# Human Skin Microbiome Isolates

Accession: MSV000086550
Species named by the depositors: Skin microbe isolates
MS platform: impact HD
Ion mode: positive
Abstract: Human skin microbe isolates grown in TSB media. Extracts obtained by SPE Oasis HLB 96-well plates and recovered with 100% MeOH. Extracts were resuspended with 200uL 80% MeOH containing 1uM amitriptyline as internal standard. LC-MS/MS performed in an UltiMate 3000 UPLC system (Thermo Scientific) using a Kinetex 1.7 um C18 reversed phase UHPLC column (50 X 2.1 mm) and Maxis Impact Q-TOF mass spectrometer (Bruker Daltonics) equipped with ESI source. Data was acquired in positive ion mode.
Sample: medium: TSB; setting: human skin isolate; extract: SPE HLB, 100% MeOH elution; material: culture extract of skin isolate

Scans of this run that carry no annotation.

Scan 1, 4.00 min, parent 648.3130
mass/charge	int
70.026	28
116.040	34
183.127	38
211.125	16
217.100	49
229.136	56
244.113	35
251.120	25
296.090	65
297.124	21
324.087	114
326.199	14
348.180	59
437.182	31
438.169	81
439.172	21
505.251	94
506.252	26
533.243	15
551.258	224
552.261	52
648.312	1000

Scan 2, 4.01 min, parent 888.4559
mass/charge	int
70.026	58
155.056	67
183.127	39
211.123	37
227.087	21
229.136	558
230.140	60
244.111	34
245.100	27
286.162	178
287.164	31
326.195	41
337.214	62
344.172	43
359.151	283
360.155	51
365.208	47
383.221	1000
384.224	213
385.225	33
506.225	42
627.349	26

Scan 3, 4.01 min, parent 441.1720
mass/charge	int
167.036	129
185.049	361
186.052	47
195.034	70
212.062	39
213.046	337
214.050	50
224.064	23
248.102	46
262.119	30
266.114	491
267.117	128
280.130	1000
281.133	179
282.136	21
294.110	26
296.090	87
297.094	21
308.127	66

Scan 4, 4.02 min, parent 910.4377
mass/charge	int
70.027	18
116.039	18
179.059	21
183.127	25
211.125	30
215.120	24
229.137	93
230.095	26
244.114	32
245.099	35
285.109	33
326.196	59
344.172	30
360.181	19
383.221	96
384.222	28
627.351	58
628.348	18
649.333	26
797.352	68
798.358	29
910.437	1000

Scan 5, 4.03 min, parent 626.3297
mass/charge	int
70.027	120
116.040	178
183.127	765
184.130	90
188.024	163
206.036	256
207.039	30
211.124	482
212.127	65
229.136	122
273.120	1000
274.122	183
301.117	531
302.120	116
326.196	122
327.200	32
398.175	159
399.178	40
541.007	63
622.031	28
623.032	570
624.033	111

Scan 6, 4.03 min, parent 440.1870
mass/charge	int
167.035	117
185.049	320
186.052	44
195.034	70
212.063	31
213.046	274
214.051	46
224.063	33
262.118	29
266.114	174
267.115	29
280.130	1000
281.133	256
282.073	21
296.089	68
308.128	60

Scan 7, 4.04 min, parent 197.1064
mass/charge	int
70.026	365
72.043	62
86.973	58
91.022	58
98.027	420
100.043	250
107.028	104
108.036	273
109.044	56
111.995	132
112.991	64
124.083	298
126.003	104
127.056	58
132.929	56
137.045	73
141.112	105
153.047	54
154.048	1000
155.052	70
169.109	285
180.078	126

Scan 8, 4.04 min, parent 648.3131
mass/charge	int
70.027	444
116.040	362
120.050	156
183.126	408
211.125	167
213.046	269
217.098	228
227.096	190
229.137	982
230.093	176
230.138	165
244.114	429
281.117	289
296.093	235
298.141	599
324.087	491
326.196	805
438.169	153
505.248	168
551.256	232
645.348	157
648.314	1000

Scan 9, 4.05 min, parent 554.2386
mass/charge	int
70.026	43
147.050	45
167.036	57
185.049	112
195.035	46
213.046	173
229.136	30
244.111	100
263.124	48
264.098	1000
265.101	194
280.130	932
281.133	236
292.095	452
293.098	109
308.126	281
309.131	90
360.183	40

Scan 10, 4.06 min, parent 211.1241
mass/charge	int
70.028	133
86.061	148
98.027	250
114.060	92
115.023	92
122.996	54
137.041	47
138.099	290
140.022	65
142.034	51
153.039	83
154.047	312
166.041	81
167.037	186
168.045	52
169.052	1000
170.057	97
183.124	107
185.049	75
193.054	659
194.060	110
211.124	247

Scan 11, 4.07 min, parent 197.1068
mass/charge	int
70.027	427
72.042	99
95.050	45
98.026	552
98.942	247
100.043	168
108.035	206
109.041	44
121.046	46
124.083	315
125.041	56
125.086	46
127.059	44
130.973	67
137.042	46
141.111	99
153.040	91
154.048	1000
169.109	295
180.076	56
197.106	444

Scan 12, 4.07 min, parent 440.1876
mass/charge	int
70.028	55
116.039	52
120.050	47
167.037	70
183.126	117
185.048	268
186.052	63
195.034	61
211.124	55
213.046	256
214.051	64
229.136	80
266.112	58
267.133	67
280.131	1000
281.133	242
282.073	55
306.106	38
308.125	65
324.120	73
437.279	84
438.280	49
